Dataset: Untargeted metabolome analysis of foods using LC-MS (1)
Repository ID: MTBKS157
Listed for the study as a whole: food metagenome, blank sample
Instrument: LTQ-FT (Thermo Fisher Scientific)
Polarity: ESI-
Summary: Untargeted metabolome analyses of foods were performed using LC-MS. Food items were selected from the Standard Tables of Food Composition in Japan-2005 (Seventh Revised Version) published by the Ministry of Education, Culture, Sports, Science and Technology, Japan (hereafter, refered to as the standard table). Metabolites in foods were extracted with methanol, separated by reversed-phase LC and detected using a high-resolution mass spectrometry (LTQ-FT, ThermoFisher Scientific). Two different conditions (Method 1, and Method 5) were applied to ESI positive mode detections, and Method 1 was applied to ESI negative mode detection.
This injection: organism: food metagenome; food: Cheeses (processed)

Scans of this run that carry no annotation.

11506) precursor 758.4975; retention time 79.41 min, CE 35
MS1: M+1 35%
391.354  15
409.277  6
415.281  6
671.477  100

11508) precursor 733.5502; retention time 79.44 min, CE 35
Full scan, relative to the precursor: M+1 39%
645.557  5
673.609  100

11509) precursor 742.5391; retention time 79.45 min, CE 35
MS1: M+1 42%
279.339  8
281.273  100
282.293  32
478.427  12
479.522  5

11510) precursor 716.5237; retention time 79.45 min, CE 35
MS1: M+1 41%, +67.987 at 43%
253.249  16
255.289  43
256.282  5
281.293  100
282.275  14
452.338  16
478.304  4

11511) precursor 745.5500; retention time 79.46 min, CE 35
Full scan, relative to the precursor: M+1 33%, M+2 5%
281.255  8
282.313  11
685.598  100

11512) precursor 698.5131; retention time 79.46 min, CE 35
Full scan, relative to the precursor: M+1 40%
279.250  100
418.272  7
436.413  23

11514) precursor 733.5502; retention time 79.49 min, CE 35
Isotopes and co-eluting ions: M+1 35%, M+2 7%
645.401  4
673.591  100

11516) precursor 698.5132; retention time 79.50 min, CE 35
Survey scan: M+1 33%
279.292  100
436.467  26

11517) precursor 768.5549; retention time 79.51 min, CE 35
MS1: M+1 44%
283.330  46
305.289  100
480.386  11
481.417  5
751.419  4

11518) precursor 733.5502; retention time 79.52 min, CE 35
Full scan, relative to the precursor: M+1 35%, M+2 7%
673.619  100
674.596  50

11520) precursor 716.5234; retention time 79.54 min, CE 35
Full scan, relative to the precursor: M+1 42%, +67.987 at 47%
253.321  16
255.244  38
281.251  100
283.338  7
452.427  13

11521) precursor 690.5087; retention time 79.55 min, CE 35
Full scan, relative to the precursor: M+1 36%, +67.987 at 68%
227.222  28
255.319  100
283.353  28
433.532  5
452.397  10
480.410  10

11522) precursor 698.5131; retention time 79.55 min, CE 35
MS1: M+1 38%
279.265  100
418.442  5
436.385  20

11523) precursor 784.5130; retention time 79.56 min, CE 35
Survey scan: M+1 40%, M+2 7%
415.340  5
417.354  13
418.383  6
435.319  6
697.458  100
698.551  74

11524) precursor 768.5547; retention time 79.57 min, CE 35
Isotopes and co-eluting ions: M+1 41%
305.269  100
306.354  29
480.392  18

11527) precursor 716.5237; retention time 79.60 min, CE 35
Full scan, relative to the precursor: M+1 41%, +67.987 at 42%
255.307  40
281.281  100
452.369  15
480.317  5

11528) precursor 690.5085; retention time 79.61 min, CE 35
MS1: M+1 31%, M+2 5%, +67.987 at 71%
227.152  27
255.214  100
283.308  17
452.438  15
480.321  7

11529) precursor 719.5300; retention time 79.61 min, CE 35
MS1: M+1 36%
283.299  5
659.609  100

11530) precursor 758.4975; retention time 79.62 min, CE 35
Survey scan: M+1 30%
255.260  7
391.345  16
409.315  5
671.423  100

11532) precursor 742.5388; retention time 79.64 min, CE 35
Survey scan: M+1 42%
279.261  9
281.309  100
478.330  9

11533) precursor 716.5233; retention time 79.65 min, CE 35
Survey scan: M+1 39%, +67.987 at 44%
255.265  46
281.322  100
452.417  12

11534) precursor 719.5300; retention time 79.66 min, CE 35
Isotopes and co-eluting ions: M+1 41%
281.352  6
282.353  4
659.571  100

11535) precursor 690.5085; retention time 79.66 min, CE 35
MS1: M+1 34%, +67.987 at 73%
255.251  100
283.330  15
452.290  11
480.463  9

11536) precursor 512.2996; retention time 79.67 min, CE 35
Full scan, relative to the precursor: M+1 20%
452.352  100

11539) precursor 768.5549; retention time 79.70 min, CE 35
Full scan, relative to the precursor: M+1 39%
305.374  100
480.443  15

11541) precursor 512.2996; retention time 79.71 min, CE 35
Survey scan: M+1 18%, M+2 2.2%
452.341  100

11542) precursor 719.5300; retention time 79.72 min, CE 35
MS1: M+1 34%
256.324  5
659.603  100

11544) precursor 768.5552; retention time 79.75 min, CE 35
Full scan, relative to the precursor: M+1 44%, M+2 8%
305.275  100
480.434  16

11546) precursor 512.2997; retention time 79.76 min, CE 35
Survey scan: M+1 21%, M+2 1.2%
452.368  100

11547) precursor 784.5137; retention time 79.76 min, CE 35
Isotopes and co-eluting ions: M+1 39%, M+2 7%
279.333  5
281.287  7
415.148  6
417.244  20
418.307  5
419.293  4
435.348  6
697.417  100
698.435  79

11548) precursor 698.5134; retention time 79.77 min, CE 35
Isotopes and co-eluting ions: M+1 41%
279.257  100
280.287  74
418.443  14
419.161  8
436.348  55
437.318  20
438.844  6
664.521  4

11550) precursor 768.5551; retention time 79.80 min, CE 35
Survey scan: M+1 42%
283.333  33
305.267  100
480.449  7

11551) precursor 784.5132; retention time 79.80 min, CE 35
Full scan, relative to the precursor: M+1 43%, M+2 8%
281.278  4
417.348  13
454.233  5
697.394  100
716.630  4

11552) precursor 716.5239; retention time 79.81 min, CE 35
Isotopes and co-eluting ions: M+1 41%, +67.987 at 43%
253.241  17
255.196  47
256.277  5
281.268  100
282.299  18
452.305  14

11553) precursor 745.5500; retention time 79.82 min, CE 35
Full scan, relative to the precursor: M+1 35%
281.194  4
282.212  7
685.658  100

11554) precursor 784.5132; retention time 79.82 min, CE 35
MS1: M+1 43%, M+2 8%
281.231  6
415.277  7
417.303  15
418.244  7
454.144  4
697.446  100
698.451  60

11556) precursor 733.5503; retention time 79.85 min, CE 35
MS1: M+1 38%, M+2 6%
673.626  100

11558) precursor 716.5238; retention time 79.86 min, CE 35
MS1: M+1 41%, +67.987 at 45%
255.297  43
281.293  100
282.302  15
283.303  7
452.334  18
480.250  6

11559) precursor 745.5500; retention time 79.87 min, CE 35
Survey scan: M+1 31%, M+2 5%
281.230  5
282.324  8
685.644  100

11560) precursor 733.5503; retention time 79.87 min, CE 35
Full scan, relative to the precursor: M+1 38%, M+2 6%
673.625  100
674.570  56

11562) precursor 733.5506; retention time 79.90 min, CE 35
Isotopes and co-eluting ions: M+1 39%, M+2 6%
673.590  100

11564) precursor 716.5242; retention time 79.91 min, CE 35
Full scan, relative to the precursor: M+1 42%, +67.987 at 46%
253.239  17
255.267  40
281.284  100
282.263  17
283.284  7
452.310  15
480.420  5

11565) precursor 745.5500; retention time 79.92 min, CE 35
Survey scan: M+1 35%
685.613  100

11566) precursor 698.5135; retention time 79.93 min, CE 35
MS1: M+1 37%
279.326  100
281.299  5
418.218  5
436.415  24

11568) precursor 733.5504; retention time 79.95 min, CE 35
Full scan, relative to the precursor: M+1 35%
673.608  100

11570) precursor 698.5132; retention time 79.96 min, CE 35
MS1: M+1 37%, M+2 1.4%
279.253  100
436.331  19

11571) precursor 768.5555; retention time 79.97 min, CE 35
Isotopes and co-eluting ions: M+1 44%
283.292  29
284.276  7
305.324  100
480.358  13
481.369  5

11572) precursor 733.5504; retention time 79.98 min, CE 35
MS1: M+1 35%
673.609  100
674.576  67

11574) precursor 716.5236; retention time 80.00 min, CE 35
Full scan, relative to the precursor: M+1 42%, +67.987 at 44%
255.264  45
281.337  100
283.315  9
452.393  15

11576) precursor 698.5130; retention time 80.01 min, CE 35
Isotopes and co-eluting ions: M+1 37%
279.216  100
281.272  6
418.353  7
436.365  32

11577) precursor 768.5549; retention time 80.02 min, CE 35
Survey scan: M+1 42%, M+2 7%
283.300  46
305.260  100
306.312  35
480.320  14
481.367  8

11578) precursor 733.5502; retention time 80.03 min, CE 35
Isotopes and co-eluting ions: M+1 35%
673.624  100
674.595  59

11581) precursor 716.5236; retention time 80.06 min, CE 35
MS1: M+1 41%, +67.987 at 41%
253.260  21
255.253  39
281.270  100
452.386  12

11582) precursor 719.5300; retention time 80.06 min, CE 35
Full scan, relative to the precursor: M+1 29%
282.330  9
659.648  100

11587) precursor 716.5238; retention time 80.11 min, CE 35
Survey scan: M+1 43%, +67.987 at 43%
253.282  16
255.245  48
281.275  100
283.311  8
452.359  13
478.400  6
480.471  6

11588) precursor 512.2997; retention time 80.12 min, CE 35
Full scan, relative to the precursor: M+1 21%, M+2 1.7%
452.294  100

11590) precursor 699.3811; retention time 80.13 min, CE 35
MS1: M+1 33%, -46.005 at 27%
279.248  100
280.338  16
397.055  6
418.385  6
436.382  24
652.743  7
653.349  73

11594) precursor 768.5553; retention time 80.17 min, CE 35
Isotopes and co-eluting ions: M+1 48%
283.335  41
305.270  100
480.424  17

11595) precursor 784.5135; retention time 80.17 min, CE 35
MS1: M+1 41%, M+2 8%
415.308  6
417.312  13
419.268  5
454.292  4
697.410  100

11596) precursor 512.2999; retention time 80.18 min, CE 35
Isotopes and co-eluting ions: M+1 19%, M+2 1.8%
452.306  100

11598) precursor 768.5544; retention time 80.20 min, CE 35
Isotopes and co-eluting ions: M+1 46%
283.354  38
305.263  100
480.454  18

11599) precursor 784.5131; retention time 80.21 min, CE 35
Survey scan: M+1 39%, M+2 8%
279.246  5
415.313  4
417.295  12
419.311  4
697.394  100

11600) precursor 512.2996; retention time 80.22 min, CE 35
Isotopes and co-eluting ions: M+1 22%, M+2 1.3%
452.338  100

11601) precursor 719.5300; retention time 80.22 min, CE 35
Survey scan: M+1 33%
281.274  7
282.314  11
659.613  100

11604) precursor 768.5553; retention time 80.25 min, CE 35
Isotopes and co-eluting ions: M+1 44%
283.310  37
305.273  100
480.505  14

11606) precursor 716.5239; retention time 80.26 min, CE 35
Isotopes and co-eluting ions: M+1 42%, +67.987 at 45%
253.299  20
255.271  48
256.302  6
281.287  100
282.341  18
283.286  8
452.313  16

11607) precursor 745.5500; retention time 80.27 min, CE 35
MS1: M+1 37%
685.596  100

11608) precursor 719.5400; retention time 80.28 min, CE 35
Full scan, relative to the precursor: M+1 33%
255.299  4
281.340  6
659.660  100

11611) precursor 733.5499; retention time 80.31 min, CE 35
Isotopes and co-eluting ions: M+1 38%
673.669  100

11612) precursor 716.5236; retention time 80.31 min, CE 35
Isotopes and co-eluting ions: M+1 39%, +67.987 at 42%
253.243  20
255.304  41
281.310  100
452.269  12
480.444  6

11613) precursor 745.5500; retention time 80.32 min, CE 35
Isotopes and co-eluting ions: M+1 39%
685.696  100

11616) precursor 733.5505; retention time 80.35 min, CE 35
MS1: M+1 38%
673.589  100

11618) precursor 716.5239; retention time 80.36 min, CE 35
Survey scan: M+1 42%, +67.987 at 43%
253.246  20
255.248  43
281.285  100
282.288  15
283.350  9
452.295  13

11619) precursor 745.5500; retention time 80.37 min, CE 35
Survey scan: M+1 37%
281.291  7
282.344  7
685.644  100

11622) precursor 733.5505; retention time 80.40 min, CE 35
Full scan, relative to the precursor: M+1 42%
673.606  100

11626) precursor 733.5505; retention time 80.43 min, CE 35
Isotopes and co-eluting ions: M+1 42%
673.631  100
674.621  51

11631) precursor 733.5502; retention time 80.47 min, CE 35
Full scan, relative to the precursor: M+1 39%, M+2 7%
673.622  100
674.605  63

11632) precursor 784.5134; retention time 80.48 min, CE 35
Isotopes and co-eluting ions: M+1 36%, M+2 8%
415.290  6
417.302  14
454.207  5
697.437  100
698.435  84

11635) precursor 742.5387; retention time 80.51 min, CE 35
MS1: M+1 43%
279.282  10
281.278  100
478.418  9

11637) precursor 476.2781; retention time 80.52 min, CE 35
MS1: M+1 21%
279.239  100
280.269  50

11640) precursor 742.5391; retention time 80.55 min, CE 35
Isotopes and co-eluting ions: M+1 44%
279.280  11
281.269  100
283.338  6
478.423  11

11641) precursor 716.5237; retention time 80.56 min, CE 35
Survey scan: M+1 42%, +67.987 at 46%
253.271  20
281.321  100
452.384  12
478.410  5

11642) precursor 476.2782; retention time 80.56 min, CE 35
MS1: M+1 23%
279.273  100
280.366  26

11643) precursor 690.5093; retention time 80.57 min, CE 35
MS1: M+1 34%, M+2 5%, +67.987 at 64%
227.243  22
255.236  100
283.342  23
452.158  11
480.443  4

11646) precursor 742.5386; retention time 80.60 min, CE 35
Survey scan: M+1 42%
277.294  5
278.260  4
279.331  88
460.491  13
476.339  4
478.370  100
480.217  21

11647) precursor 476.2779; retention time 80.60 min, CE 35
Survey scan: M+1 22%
279.307  100
280.279  19

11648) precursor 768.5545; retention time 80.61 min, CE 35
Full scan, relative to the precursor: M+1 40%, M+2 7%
283.345  37
305.366  100
480.394  20

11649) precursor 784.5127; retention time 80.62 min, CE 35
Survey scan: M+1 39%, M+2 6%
281.336  6
415.223  6
417.267  14
697.418  100

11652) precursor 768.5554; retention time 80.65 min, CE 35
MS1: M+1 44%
283.248  30
305.361  100
480.454  10

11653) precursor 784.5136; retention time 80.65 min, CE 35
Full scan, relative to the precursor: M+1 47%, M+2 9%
281.289  5
415.253  6
417.279  15
435.439  5
454.257  4
696.954  25
697.571  100
716.624  5

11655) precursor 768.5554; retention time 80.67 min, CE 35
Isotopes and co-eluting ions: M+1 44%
283.286  43
284.332  8
305.280  100
306.374  23
480.370  18
481.392  5

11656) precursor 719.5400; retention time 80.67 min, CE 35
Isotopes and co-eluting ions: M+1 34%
659.682  100

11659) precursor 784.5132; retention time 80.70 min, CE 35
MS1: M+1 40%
415.244  5
417.348  12
697.353  100

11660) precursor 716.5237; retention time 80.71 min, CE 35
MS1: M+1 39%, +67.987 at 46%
253.312  20
255.256  40
256.287  5
281.263  100
282.293  15
452.358  15
478.430  4
480.459  5

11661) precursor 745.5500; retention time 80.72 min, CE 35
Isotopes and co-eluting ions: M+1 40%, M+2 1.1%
281.343  7
283.342  5
685.714  100

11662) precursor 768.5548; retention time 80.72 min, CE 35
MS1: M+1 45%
283.291  37
305.264  100
480.396  19
481.524  5
751.573  5

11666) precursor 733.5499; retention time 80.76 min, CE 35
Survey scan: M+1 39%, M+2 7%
673.602  100

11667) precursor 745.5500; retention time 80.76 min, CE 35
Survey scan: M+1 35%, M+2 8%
282.330  11
283.344  6
685.580  100

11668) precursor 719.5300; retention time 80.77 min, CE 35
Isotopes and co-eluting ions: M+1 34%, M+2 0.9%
281.298  5
282.306  8
659.582  100

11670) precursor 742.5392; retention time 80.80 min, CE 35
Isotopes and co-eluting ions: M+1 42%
279.165  10
281.271  100
282.306  29
478.329  13
479.386  5
